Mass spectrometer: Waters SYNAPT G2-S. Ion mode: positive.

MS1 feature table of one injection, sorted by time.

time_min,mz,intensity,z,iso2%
6.98,267.457,5.0e2,-,-
6.98,267.469,4.7e2,-,-
6.98,250.126,4.5e2,-,-
6.98,134.096,4.1e2,-,-
6.98,438.196,4.1e2,-,-
6.99,267.698,1.1e3,-,-
6.99,738.380,6.6e2,-,-
6.99,267.607,6.1e2,-,-
6.99,267.751,4.3e2,-,-
6.99,206.045,4.2e2,-,-
7.02,366.108,2.1e3,-,-
7.02,738.373,7.3e2,-,-
7.02,276.191,6.8e2,-,-
7.02,279.098,6.5e2,-,-
7.02,267.613,6.4e2,-,-
7.02,370.197,5.4e2,-,-
7.02,276.144,5.2e2,-,-
7.02,314.125,4.1e2,-,-
7.02,210.112,4.1e2,-,-
7.04,163.060,1.8e3,-,-
7.04,303.166,5.7e2,-,-
7.04,267.588,5.1e2,-,-
7.04,164.106,4.8e2,-,-
7.04,267.370,4.0e2,-,-
7.06,357.165,1.4e3,-,-
7.06,275.160,1.3e3,-,-
7.06,267.679,8.6e2,-,-
7.06,344.091,6.6e2,-,-
7.06,166.123,4.6e2,-,-
7.06,267.478,4.2e2,-,-
7.07,336.107,1.2e3,1,-
7.07,442.097,1.1e3,-,-
7.07,177.102,7.7e2,-,-
7.09,267.722,1.0e3,-,-
7.09,343.123,9.3e2,-,-
7.09,160.076,9.2e2,-,-
7.09,267.634,8.7e2,-,-
7.09,267.688,5.4e2,-,-
7.11,533.260,2.0e3,-,-
7.11,229.131,9.8e2,-,-
